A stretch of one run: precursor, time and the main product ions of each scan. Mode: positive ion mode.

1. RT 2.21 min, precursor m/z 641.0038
m/z (Th):
226.974 289.953 336.018 393.977 412.997 471.104 477.977 518.001 542.995 582.019 602.027 603.024 622.014 640.995
rel. int.:
3.23 3.47 3.64 3.52 4.22 3.93 4.62 3.23 4.16 7.40 100.00 20.21 7.10 16.17

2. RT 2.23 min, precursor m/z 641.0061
m/z (Th):
225.112 268.918 373.950 518.005 520.985 540.004 581.998 582.024 601.944 602.021 603.019 604.003 622.028 640.998
rel. int.:
3.70 3.70 3.39 8.00 3.70 6.00 5.64 6.62 3.49 100.00 10.83 3.95 6.93 10.52

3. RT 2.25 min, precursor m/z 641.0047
m/z (Th):
223.117 246.985 274.920 354.195 455.985 477.996 517.998 520.965 540.009 582.024 602.021 603.033 604.038 619.944
rel. int.:
4.46 4.20 4.72 4.33 9.63 4.53 5.17 3.94 7.95 5.82 100.00 23.07 4.85 4.39

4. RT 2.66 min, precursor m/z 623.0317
m/z (Th):
289.943 331.953 351.958 393.970 413.977 415.972 455.987 457.983 475.993 477.988 540.006 541.008 558.016 623.031
rel. int.:
6.50 13.07 7.75 22.72 13.54 13.40 20.83 6.56 23.70 37.18 100.00 11.23 33.82 84.14

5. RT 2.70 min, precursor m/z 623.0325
m/z (Th):
289.943 331.953 351.959 393.969 413.977 415.972 455.988 457.981 475.994 477.989 540.005 541.008 558.018 623.033
rel. int.:
6.97 14.39 8.46 25.59 16.31 16.38 21.27 7.60 26.83 41.76 100.00 12.39 38.03 96.64

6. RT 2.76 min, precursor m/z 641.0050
m/z (Th):
147.992 186.092 373.808 427.029 457.003 463.200 528.196 538.019 582.020 601.911 602.023 602.511 603.033 604.031
rel. int.:
4.92 6.88 5.06 4.64 6.04 5.06 5.62 6.81 8.15 4.64 100.00 4.50 13.49 7.59

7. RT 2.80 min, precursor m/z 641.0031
m/z (Th):
195.030 295.116 425.157 435.078 455.993 460.203 490.188 540.003 542.005 547.002 584.025 602.018 603.036 631.480
rel. int.:
5.18 4.66 5.09 6.21 6.64 5.35 6.64 6.04 4.83 5.09 5.78 100.00 15.61 4.75

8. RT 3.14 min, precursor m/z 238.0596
m/z (Th):
98.976 101.008 112.992 116.987 117.054 134.997 153.004 155.004 159.033 159.065 160.070 161.072 181.050 183.047
rel. int.:
16.25 2.42 3.80 8.64 10.50 7.00 8.73 2.55 3.28 100.00 17.02 6.05 13.53 2.64

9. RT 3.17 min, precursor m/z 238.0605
m/z (Th):
116.968 116.989 117.058 122.061 140.008 142.961 155.003 159.011 159.067 160.071 181.047 219.023 231.011 236.145
rel. int.:
6.93 9.97 9.78 6.17 6.84 7.22 6.93 6.84 100.00 22.22 23.74 5.89 7.12 5.32

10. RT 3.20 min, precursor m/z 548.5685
m/z (Th):
124.074 159.063 160.066 198.136 241.075 262.136 275.049 301.203 307.163 317.049 318.074 335.932 336.093 341.112
rel. int.:
8.82 100.00 12.93 7.69 8.92 7.90 8.00 8.20 9.23 6.98 7.59 7.39 6.77 8.20

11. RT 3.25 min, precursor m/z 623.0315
m/z (Th):
289.945 331.954 351.965 393.973 413.979 415.976 455.989 457.987 475.996 477.992 540.009 541.010 558.019 623.034
rel. int.:
6.55 12.91 9.89 23.20 14.43 14.47 18.46 6.48 24.70 38.68 100.00 13.67 37.21 93.45

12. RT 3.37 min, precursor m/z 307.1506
m/z (Th):
140.982 157.076 171.042 193.033 204.088 226.035 229.079 243.985 245.066 263.084 274.991 289.133 305.134 307.150
rel. int.:
3.49 3.60 4.17 3.86 3.13 3.13 3.13 3.76 6.57 7.56 3.76 12.52 5.37 100.00

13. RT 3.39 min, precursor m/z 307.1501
m/z (Th):
133.103 154.948 169.099 190.045 190.969 193.089 197.029 203.006 206.027 226.094 289.143 291.150 305.132 307.153
rel. int.:
15.08 5.63 5.73 5.82 5.82 5.63 7.06 7.25 7.82 6.68 13.93 7.25 6.20 100.00

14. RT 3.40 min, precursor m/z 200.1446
m/z (Th):
128.055 140.961 143.055 143.071 153.010 157.085 158.096 170.070 170.097 171.103 172.109 175.061 176.065 200.144
rel. int.:
2.35 2.64 2.42 8.69 2.60 4.40 5.24 4.62 89.21 41.16 8.03 6.67 2.57 100.00

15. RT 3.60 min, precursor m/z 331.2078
m/z (Th):
97.032 110.092 157.059 163.005 168.984 170.008 181.065 188.114 232.084 254.093 272.079 319.108 329.190 331.210
rel. int.:
5.73 6.45 5.55 6.45 7.34 5.37 6.54 5.64 5.37 6.54 6.27 6.27 20.76 100.00

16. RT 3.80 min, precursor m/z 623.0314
m/z (Th):
289.946 331.954 351.961 393.973 413.978 415.974 455.989 457.986 475.995 477.992 540.008 541.012 558.019 623.034
rel. int.:
7.61 12.64 9.30 24.06 13.86 15.35 21.30 6.99 24.90 43.06 100.00 12.59 36.36 91.54

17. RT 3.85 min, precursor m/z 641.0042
m/z (Th):
150.093 152.109 175.091 200.122 298.859 455.987 477.986 531.267 582.023 602.024 603.032 622.034 639.291 641.010
rel. int.:
8.68 7.62 7.52 9.06 9.26 17.93 10.99 6.95 8.78 100.00 15.23 10.61 8.48 12.15

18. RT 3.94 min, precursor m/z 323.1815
m/z (Th):
121.067 136.965 157.035 160.072 169.099 171.011 191.002 206.104 213.154 218.000 247.083 250.090 305.170 323.182
rel. int.:
9.86 6.38 6.87 6.38 6.77 7.74 6.19 6.48 6.48 6.29 6.29 8.12 10.06 100.00

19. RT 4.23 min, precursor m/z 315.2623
m/z (Th):
155.144 212.200 213.203
rel. int.:
12.02 100.00 14.70

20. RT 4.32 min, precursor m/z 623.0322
m/z (Th):
289.942 331.954 351.959 393.970 413.975 415.972 455.986 457.982 475.992 477.989 540.006 541.008 558.016 623.031
rel. int.:
8.16 10.02 8.38 22.68 12.37 14.43 20.13 6.11 23.98 39.85 100.00 11.56 32.19 97.07

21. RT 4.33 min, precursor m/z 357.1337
m/z (Th):
270.104 271.103 280.076 281.087 296.103 297.111 298.116 325.111 326.115 357.135
rel. int.:
25.00 5.11 2.48 2.27 14.94 100.00 16.92 2.83 2.25 2.62

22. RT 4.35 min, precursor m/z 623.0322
m/z (Th):
289.942 331.953 351.961 393.969 413.976 415.972 455.987 457.982 475.993 477.988 540.005 541.008 558.016 623.032
rel. int.:
6.61 14.91 9.10 23.21 16.08 15.42 21.13 6.96 22.02 39.74 100.00 11.40 31.91 81.36

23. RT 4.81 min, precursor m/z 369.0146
m/z (Th):
99.989 149.039 183.066 201.080 202.083 205.200 219.090 237.102 238.108 258.120 289.949 303.023 308.995 363.203
rel. int.:
5.90 5.48 6.18 8.15 4.85 5.48 24.72 100.00 7.45 5.76 5.41 5.83 6.04 7.73

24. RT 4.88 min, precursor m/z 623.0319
m/z (Th):
289.943 331.953 351.959 393.969 413.975 415.972 455.987 457.983 475.993 477.989 540.006 541.010 558.017 623.033
rel. int.:
6.49 11.78 8.75 21.80 12.54 14.92 20.14 7.04 25.80 39.98 100.00 9.81 30.40 93.35

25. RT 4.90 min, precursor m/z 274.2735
m/z (Th):
102.091 104.101 106.088 145.063 209.184 212.236 230.219 230.247 231.255 241.000 256.264 257.261 269.042 274.273
rel. int.:
5.43 0.76 6.76 1.36 0.76 1.44 0.94 4.34 0.99 0.83 17.70 5.28 0.73 100.00

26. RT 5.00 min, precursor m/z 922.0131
m/z (Th):
216.087 267.160 302.088 351.146 369.158 572.321 614.940 644.019 746.317 789.992 790.986 905.946 917.961 922.012
rel. int.:
2.66 2.45 2.57 2.66 11.75 2.57 3.11 3.11 2.49 2.91 2.53 2.66 2.66 100.00

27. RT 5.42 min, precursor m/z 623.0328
m/z (Th):
289.944 331.952 351.959 393.970 413.974 415.973 455.987 457.986 475.993 477.989 540.005 541.007 558.017 623.032
rel. int.:
7.12 13.50 9.18 24.71 16.45 13.60 19.41 6.29 23.12 33.31 100.00 11.28 30.48 83.81

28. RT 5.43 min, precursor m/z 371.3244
m/z (Th):
237.178 248.911 251.986 267.000 268.262 269.266 269.939 272.977 285.011 288.930 292.921 311.117 333.950 355.148
rel. int.:
7.89 6.64 5.16 7.26 100.00 20.70 8.98 5.16 7.58 6.33 8.12 7.03 6.87 5.00

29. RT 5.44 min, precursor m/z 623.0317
m/z (Th):
289.942 331.954 351.960 393.971 413.975 415.972 455.988 457.983 475.994 477.989 540.007 541.009 558.017 623.032
rel. int.:
5.96 13.19 7.67 24.81 13.63 15.23 21.57 6.87 24.08 40.15 100.00 11.65 34.40 89.41

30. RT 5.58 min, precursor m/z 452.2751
m/z (Th):
95.084 109.103 121.097 137.134 147.119 155.017 214.958 219.210 237.221 280.263 281.266 311.259 312.261 313.259
rel. int.:
5.69 3.88 3.73 4.33 4.08 6.30 3.83 14.36 4.53 21.41 9.12 100.00 19.04 5.19

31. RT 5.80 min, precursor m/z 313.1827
m/z (Th):
105.074 128.061 147.069 171.011 171.081 173.094 183.082 185.026 187.110 188.114 199.043 213.107 213.124 226.125
rel. int.:
7.12 7.66 8.65 14.15 13.51 9.37 8.74 7.39 100.00 12.98 9.01 9.10 10.99 7.48

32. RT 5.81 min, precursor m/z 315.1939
m/z (Th):
129.071 131.086 145.065 157.061 171.080 187.111 188.116 199.109 209.132 213.125 227.142 228.143 269.189 315.193
rel. int.:
3.96 4.04 6.36 3.96 7.68 100.00 15.33 11.85 6.52 11.18 5.84 3.73 7.39 8.86

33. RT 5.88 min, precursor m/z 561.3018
m/z (Th):
105.069 179.104 186.028 189.019 190.954 205.076 223.024 240.162 354.202 357.118 366.121 450.119 499.407 561.298
rel. int.:
4.36 4.30 4.67 3.76 4.12 4.24 4.18 3.52 3.58 7.94 3.82 4.12 4.49 100.00

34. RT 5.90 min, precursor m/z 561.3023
m/z (Th):
104.110 107.094 129.064 132.105 133.101 160.932 178.108 209.039 318.750 350.149 355.177 476.986 479.282 561.302
rel. int.:
100.00 5.99 5.81 28.76 10.07 6.35 15.33 5.72 6.08 6.90 5.63 6.17 6.08 61.08

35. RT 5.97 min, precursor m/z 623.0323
m/z (Th):
289.945 331.953 351.959 393.971 413.978 415.972 455.987 457.986 475.995 477.991 540.007 541.010 558.017 623.033
rel. int.:
6.61 14.24 8.73 24.46 14.70 15.76 20.88 6.71 26.66 42.02 100.00 14.13 35.73 90.03

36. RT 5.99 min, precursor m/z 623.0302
m/z (Th):
289.943 331.954 351.962 353.955 393.969 413.977 415.973 455.987 475.992 477.989 540.005 541.007 558.018 623.031
rel. int.:
7.45 13.97 9.22 5.94 24.01 13.96 16.93 21.48 22.72 39.81 100.00 12.98 34.77 89.28

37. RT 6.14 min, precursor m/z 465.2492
m/z (Th):
191.024 208.040 225.045 246.988 281.063 299.064 334.008 385.291 386.293 419.121 419.170 420.184 435.155 437.193
rel. int.:
6.80 8.10 18.70 7.00 13.40 21.11 6.50 100.00 47.00 10.80 8.50 6.80 6.50 10.00

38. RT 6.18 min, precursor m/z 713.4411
m/z (Th):
130.068 215.191 240.948 321.891 371.163 405.119 415.214 463.256 468.216 506.703 586.966 693.265 711.362 713.444
rel. int.:
4.45 3.71 3.07 3.46 7.81 4.15 3.02 3.21 3.41 3.07 3.46 3.11 3.71 100.00

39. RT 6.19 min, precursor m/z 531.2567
m/z (Th):
125.997 133.084 195.008 215.180 321.257 371.148 401.178 411.314 412.327 419.168 420.175 451.157 493.183 531.256
rel. int.:
6.41 7.87 14.56 6.41 7.51 11.44 8.97 7.97 8.15 13.55 6.50 7.23 6.32 100.00

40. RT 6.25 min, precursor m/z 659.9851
m/z (Th):
105.023 329.194 344.848 422.233 439.225 543.394 559.119 561.396 562.340 562.395 578.373 598.353 657.302 658.329
rel. int.:
29.17 27.78 29.17 30.57 28.25 57.42 28.25 60.64 30.10 33.33 30.57 31.03 60.64 100.00

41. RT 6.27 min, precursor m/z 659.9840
m/z (Th):
132.085 277.087 288.896 467.933 543.383 561.391 562.392 563.399 570.265 577.281 581.089 645.404 657.322 658.324
rel. int.:
17.09 16.83 15.83 18.35 26.12 100.00 44.73 16.58 16.58 17.33 16.58 16.08 73.39 26.12

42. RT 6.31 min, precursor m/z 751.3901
m/z (Th):
133.086 143.068 178.124 260.974 301.034 319.112 354.225 385.134 441.171 472.350 480.233 635.775 650.454 751.390
rel. int.:
4.77 4.77 5.89 5.65 5.81 5.01 4.85 5.17 4.46 4.46 4.77 5.17 5.09 100.00

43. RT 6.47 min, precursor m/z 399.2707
m/z (Th):
115.969 122.994 131.093 151.980 163.109 229.920 247.933 267.926 283.262 284.268 329.953 369.242 373.960 399.272
rel. int.:
4.13 4.86 4.58 5.15 4.30 4.75 7.69 4.24 100.00 17.98 4.92 4.19 4.53 36.08

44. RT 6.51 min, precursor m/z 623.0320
m/z (Th):
289.942 331.953 351.960 393.970 413.978 415.971 455.987 457.983 475.993 477.988 540.006 541.006 558.015 623.032
rel. int.:
10.48 11.02 8.52 23.46 14.01 15.51 21.44 6.97 23.21 38.37 100.00 10.31 30.40 75.56

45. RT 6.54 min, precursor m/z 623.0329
m/z (Th):
289.946 331.953 351.960 393.970 413.977 415.974 455.988 457.984 475.995 477.990 540.008 541.012 558.019 623.033
rel. int.:
5.76 15.09 8.44 24.50 15.10 14.65 20.74 7.11 22.15 38.69 100.00 11.49 34.94 91.84

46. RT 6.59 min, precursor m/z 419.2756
m/z (Th):
95.087 169.014 181.163 231.057 253.985 297.274 298.279 313.141 343.259 377.106 393.192 395.092 417.316 419.277
rel. int.:
6.55 5.65 6.55 7.14 6.95 10.91 7.04 7.14 6.45 6.35 7.14 5.95 6.15 100.00

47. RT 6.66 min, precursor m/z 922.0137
m/z (Th):
117.072 133.103 301.140 301.214 301.831 429.208 490.118 497.162 497.252 555.308 641.177 689.480 834.023 922.015
rel. int.:
4.11 5.03 11.29 4.42 4.17 3.86 3.80 3.93 3.86 3.74 4.11 4.42 3.99 100.00

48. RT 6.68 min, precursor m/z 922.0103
m/z (Th):
301.138 338.154 401.042 411.036 422.288 427.214 428.210 438.869 445.171 487.286 573.222 922.014
rel. int.:
10.91 4.25 3.76 4.68 4.62 6.29 3.70 3.27 4.68 6.41 3.39 100.00

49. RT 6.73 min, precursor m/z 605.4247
m/z (Th):
104.108 131.070 177.984 184.076 186.081 187.080 255.953 263.179 286.893 311.142 311.263 362.695 367.277 605.424
rel. int.:
5.86 5.67 6.51 31.35 7.63 5.67 6.05 6.42 5.77 5.95 7.90 6.05 5.77 100.00

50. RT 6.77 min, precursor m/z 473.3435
m/z (Th):
132.985 135.115 138.047 142.939 143.002 153.088 177.165 212.232 251.053 307.109 328.186 388.172 471.236 473.342
rel. int.:
2.42 2.90 2.42 8.03 3.56 2.38 2.53 2.64 2.71 2.35 2.38 2.75 13.02 100.00

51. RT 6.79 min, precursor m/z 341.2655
m/z (Th):
97.064 109.066 137.059 327.084 341.262
rel. int.:
3.88 4.17 4.03 4.76 100.00

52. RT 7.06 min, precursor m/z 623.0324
m/z (Th):
289.942 331.953 351.958 393.972 413.976 415.972 455.986 475.994 477.988 478.987 540.006 541.010 558.018 623.033
rel. int.:
7.76 12.34 9.53 27.06 14.57 14.74 22.64 24.28 42.94 6.41 100.00 14.82 37.32 88.23

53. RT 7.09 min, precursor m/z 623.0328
m/z (Th):
289.943 331.952 351.960 393.969 413.976 415.971 455.987 457.984 475.992 477.988 540.006 541.010 558.015 623.032
rel. int.:
7.66 15.23 10.17 23.31 18.18 15.86 19.88 6.84 26.22 43.30 100.00 13.48 31.50 86.45

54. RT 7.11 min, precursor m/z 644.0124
m/z (Th):
104.081 104.109 132.106 133.106 163.114 166.063 193.131 227.182 251.141 263.178 271.139 283.133 379.123 435.979
rel. int.:
4.23 100.00 20.72 7.59 7.29 5.10 4.67 4.88 5.25 5.25 5.25 7.59 4.45 5.40

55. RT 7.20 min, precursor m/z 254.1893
m/z (Th):
105.071 133.102 147.106 148.111 162.128 163.134 176.149 177.150 178.157 197.118 208.112 210.128 225.148 254.189
rel. int.:
28.59 12.00 8.68 12.63 100.00 8.64 12.13 80.71 11.46 7.50 9.95 32.18 32.32 79.98

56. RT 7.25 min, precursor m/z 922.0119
m/z (Th):
184.072 215.139 237.105 284.289 323.133 412.217 435.216 519.234 576.203 590.553 685.375 790.011 804.430 922.022
rel. int.:
11.28 3.86 4.15 5.39 6.11 4.00 6.19 4.37 4.44 3.86 4.44 6.62 4.66 100.00

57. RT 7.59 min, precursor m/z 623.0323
m/z (Th):
289.944 331.953 351.960 393.971 413.975 415.972 455.987 457.984 475.993 477.988 540.005 541.008 558.015 623.031
rel. int.:
7.70 13.60 11.35 25.91 15.90 18.26 20.57 7.68 21.26 39.03 100.00 12.27 36.55 75.99

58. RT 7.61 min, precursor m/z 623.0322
m/z (Th):
289.943 291.937 331.952 351.957 393.970 413.975 415.971 455.986 475.993 477.989 540.005 541.012 558.017 623.032
rel. int.:
9.34 7.34 10.62 11.43 27.29 19.00 17.99 23.12 23.39 44.00 100.00 10.30 36.78 85.24

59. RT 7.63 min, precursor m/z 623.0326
m/z (Th):
289.944 329.957 331.951 351.959 393.970 413.976 415.972 455.987 475.996 477.990 540.006 541.011 558.020 623.032
rel. int.:
7.80 6.58 13.94 8.05 25.56 12.97 17.34 21.85 24.28 42.62 100.00 13.58 30.68 82.72

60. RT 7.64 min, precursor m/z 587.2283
m/z (Th):
106.066 161.119 413.297 483.204 484.215 485.211 487.214 511.203 512.184 527.218 528.216 543.242 558.035 587.225
rel. int.:
7.65 6.85 7.12 13.07 7.65 6.94 8.18 27.12 7.65 9.25 6.76 19.31 8.54 100.00

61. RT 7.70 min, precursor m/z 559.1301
m/z (Th):
223.059 224.068 225.044 226.047 227.041 228.050 287.009 288.005 299.053 301.062 355.061 357.065 358.074 559.132
rel. int.:
5.47 3.77 8.78 4.67 4.41 4.75 6.17 2.83 5.42 5.90 2.80 7.47 2.66 100.00

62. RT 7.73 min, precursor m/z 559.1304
m/z (Th):
121.102 176.062 184.887 225.057 227.028 241.101 242.857 283.038 301.067 356.075 357.071 380.045 543.436 559.129
rel. int.:
6.24 6.92 11.40 10.63 10.63 7.12 6.82 6.34 12.96 6.04 7.70 6.34 6.73 100.00

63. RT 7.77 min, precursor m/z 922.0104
m/z (Th):
107.083 184.054 184.881 300.793 302.834 351.104 360.304 383.769 445.066 474.281 509.439 659.421 723.660 922.013
rel. int.:
5.39 5.17 5.17 6.70 4.22 4.37 4.22 5.46 5.02 4.37 5.39 6.04 5.60 100.00

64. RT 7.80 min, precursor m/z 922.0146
m/z (Th):
135.103 190.911 199.174 233.949 251.139 291.133 302.767 332.226 402.211 447.703 533.261 566.966 789.992 922.014
rel. int.:
5.46 5.21 6.74 5.12 7.85 4.86 5.97 5.55 5.12 4.69 5.29 5.29 6.06 100.00

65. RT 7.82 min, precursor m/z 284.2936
m/z (Th):
95.085 102.091 109.087 116.103 123.123 130.127 135.103 154.041 178.165 199.873 215.894 267.213 282.219 284.294
rel. int.:
7.21 8.09 5.92 7.31 5.63 6.22 11.05 7.21 6.91 5.53 5.43 8.09 6.51 100.00

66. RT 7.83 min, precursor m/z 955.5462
m/z (Th):
149.075 333.245 365.106 405.126 446.704 517.275 532.688 679.330 680.327 720.409 793.497 794.468 953.543 955.541
rel. int.:
3.41 5.15 3.30 4.86 5.21 3.82 4.17 27.00 8.85 3.59 4.22 5.38 3.47 100.00

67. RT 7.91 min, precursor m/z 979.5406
m/z (Th):
161.135 331.225 332.227 347.097 405.137 515.269 677.316 678.321 679.324 705.346 706.350 817.492 818.496 979.541
rel. int.:
1.02 2.12 1.13 2.26 1.81 1.23 18.60 5.08 1.70 14.60 5.22 3.25 1.85 100.00

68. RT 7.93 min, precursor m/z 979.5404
m/z (Th):
201.170 202.168 347.089 405.137 515.234 515.273 677.258 677.316 678.270 705.306 705.347 706.328 817.476 818.511
rel. int.:
21.10 24.67 29.21 55.52 26.29 22.73 43.18 100.00 25.00 28.56 77.93 53.88 67.86 27.27

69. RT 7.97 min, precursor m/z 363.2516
m/z (Th):
149.024 150.026 167.037 174.137 185.055 186.062 203.068 204.066 209.058 243.100 273.143
rel. int.:
100.00 13.85 5.44 5.55 56.35 10.47 23.61 8.11 5.44 10.16 6.06

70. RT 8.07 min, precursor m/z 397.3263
m/z (Th):
126.959 133.975 141.962 141.984 165.090 186.055 285.103 395.148 397.329
rel. int.:
4.68 5.92 4.60 4.52 4.93 5.09 5.34 4.77 100.00

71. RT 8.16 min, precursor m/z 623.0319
m/z (Th):
289.943 331.953 351.959 393.970 413.977 415.973 455.989 457.985 475.994 477.988 540.007 541.007 558.018 623.033
rel. int.:
7.17 12.38 9.83 29.50 16.88 18.59 24.57 7.58 20.20 37.55 100.00 12.90 30.50 84.25

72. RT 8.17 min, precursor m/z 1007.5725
m/z (Th):
128.042 198.139 209.131 284.829 347.093 359.261 360.263 492.274 569.294 591.345 643.461 705.347 706.336 1007.575
rel. int.:
3.45 3.45 4.74 4.85 7.89 5.26 5.72 3.61 4.02 3.97 3.61 22.78 7.42 100.00

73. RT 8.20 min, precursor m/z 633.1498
m/z (Th):
223.064 224.062 225.043 227.041 285.010 299.061 300.063 301.057 356.068 357.065 358.068 360.026 361.024 633.151
rel. int.:
9.73 4.75 7.81 7.09 8.47 8.28 9.10 9.23 4.86 13.64 7.29 4.40 5.93 100.00

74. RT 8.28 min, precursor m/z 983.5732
m/z (Th):
146.103 161.132 173.137 244.210 289.960 338.280 583.321 681.350 682.335 705.367 821.526 981.539 981.589 983.576
rel. int.:
5.32 4.93 6.60 4.71 5.69 4.86 4.93 19.52 8.35 9.49 5.16 5.77 4.86 100.00

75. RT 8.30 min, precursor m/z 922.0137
m/z (Th):
145.065 190.901 219.903 232.863 249.190 293.152 299.100 355.060 383.200 789.928 789.994 790.912 919.390 922.021
rel. int.:
4.81 5.46 4.89 4.97 5.54 5.22 4.32 5.70 5.13 4.48 11.08 5.46 4.40 100.00

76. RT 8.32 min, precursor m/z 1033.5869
m/z (Th):
189.122 293.230 326.239 342.776 347.091 359.253 385.279 705.346 705.376 706.369 731.367 732.324 732.365 1033.592
rel. int.:
3.67 3.28 2.93 3.91 7.66 3.36 4.14 5.98 6.18 3.20 14.54 4.30 5.00 100.00

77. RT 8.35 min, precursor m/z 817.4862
m/z (Th):
119.086 131.086 147.114 175.152 184.072 243.083 359.254 515.262 516.263 517.265 543.292 544.294 545.295 817.485
rel. int.:
1.35 1.33 1.55 1.03 1.89 2.92 1.69 27.42 9.04 1.45 20.62 6.79 2.23 100.00

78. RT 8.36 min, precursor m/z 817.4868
m/z (Th):
131.087 145.103 185.043 243.084 331.228 359.258 515.261 516.265 517.263 543.293 544.296 545.297 655.435 817.487
rel. int.:
0.70 0.79 1.19 4.53 0.93 1.07 30.44 8.44 1.71 23.56 7.79 1.65 0.80 100.00

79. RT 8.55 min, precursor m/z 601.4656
m/z (Th):
124.002 217.115 219.142 268.150 285.812 287.127 290.783 405.109 417.292 439.316 455.270 459.323 475.969 601.463
rel. int.:
2.53 2.58 2.88 2.49 4.71 2.79 2.84 3.19 2.88 2.40 2.49 2.71 2.49 100.00

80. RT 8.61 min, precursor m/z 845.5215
m/z (Th):
97.032 115.038 127.033 161.096 184.070 185.131 190.902 201.160 517.285 518.281 543.300 544.298 569.329 845.526
rel. int.:
2.18 2.50 2.52 2.09 4.29 2.20 2.24 2.24 17.16 3.14 27.03 6.23 6.34 100.00

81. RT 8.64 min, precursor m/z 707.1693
m/z (Th):
223.065 224.066 225.060 285.009 286.010 299.063 301.058 355.072 356.070 357.066 359.027 360.024 361.028 707.169
rel. int.:
5.58 3.16 3.12 4.37 4.16 4.95 5.41 4.49 6.23 8.86 5.22 3.65 3.79 100.00

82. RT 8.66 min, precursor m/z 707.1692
m/z (Th):
223.062 224.057 225.038 285.013 287.007 299.062 300.070 301.059 355.060 356.068 357.070 358.064 360.030 707.170
rel. int.:
4.99 3.36 3.61 5.46 3.61 7.56 3.38 7.09 3.77 4.74 6.57 3.43 6.61 100.00

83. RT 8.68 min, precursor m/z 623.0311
m/z (Th):
289.944 331.954 351.961 393.970 395.968 413.976 415.973 455.987 475.995 477.989 540.006 541.008 558.016 623.035
rel. int.:
7.58 14.09 9.12 24.51 7.69 16.12 12.73 19.07 22.53 41.32 100.00 12.58 35.79 82.56

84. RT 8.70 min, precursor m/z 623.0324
m/z (Th):
289.944 331.954 351.958 393.969 413.975 415.970 455.988 457.983 475.992 477.987 540.006 541.004 558.017 623.033
rel. int.:
7.76 13.12 10.48 26.42 15.85 15.39 23.60 7.25 23.11 44.64 100.00 11.65 34.09 83.95

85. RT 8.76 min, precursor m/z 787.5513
m/z (Th):
124.082 181.072 184.071 190.904 198.966 216.925 228.939 284.809 303.976 384.732 385.780 529.290 622.465 787.556
rel. int.:
6.43 4.24 7.12 10.93 5.80 4.24 4.81 8.61 3.87 3.99 4.12 4.37 4.12 100.00

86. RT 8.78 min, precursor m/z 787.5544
m/z (Th):
185.080 190.909 254.102 267.097 282.269 284.816 337.130 342.262 402.790 405.849 480.155 523.280 621.402 787.558
rel. int.:
5.83 3.87 4.65 4.15 4.09 5.04 4.60 3.92 4.03 4.60 3.98 3.98 4.99 100.00

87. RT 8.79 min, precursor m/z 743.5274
m/z (Th):
97.101 123.040 179.117 184.072 207.083 253.107 296.109 323.222 325.108 353.237 360.030 409.058 488.387 743.525
rel. int.:
4.16 3.91 3.40 11.07 4.06 3.70 3.55 3.25 3.35 3.05 3.15 3.50 3.20 100.00

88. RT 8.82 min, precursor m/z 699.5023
m/z (Th):
149.043 212.232 223.064 247.166 277.136 281.098 284.819 286.246 313.085 339.259 429.078 499.336 584.085 699.503
rel. int.:
2.29 1.72 4.44 1.72 2.61 1.75 2.80 2.07 1.99 1.94 3.28 2.47 2.04 100.00

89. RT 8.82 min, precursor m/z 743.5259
m/z (Th):
135.117 184.076 195.005 247.247 268.967 284.804 302.822 309.132 345.224 355.072 427.303 464.191 660.282 743.525
rel. int.:
2.63 4.51 2.59 3.76 2.86 5.21 2.94 3.10 2.63 2.98 2.55 2.51 2.55 100.00

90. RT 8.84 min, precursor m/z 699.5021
m/z (Th):
119.082 190.900 217.074 219.215 262.069 265.157 299.060 303.997 333.055 356.073 371.103 605.441 696.472 699.503
rel. int.:
2.07 3.01 2.19 1.68 1.71 1.66 3.11 1.63 1.68 1.99 1.91 1.56 1.68 100.00

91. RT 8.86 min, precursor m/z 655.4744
m/z (Th):
109.104 162.902 180.067 189.018 193.166 198.146 284.821 310.299 381.226 500.481 518.482 612.916 617.450 655.476
rel. int.:
3.99 3.79 3.59 3.59 3.94 4.54 4.24 3.84 2.98 4.65 3.38 3.08 3.64 100.00

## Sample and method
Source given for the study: Coral
Mass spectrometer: Q Exactive
Study: Coral Organelles
Keywords: Coral, non-targted metabolomics
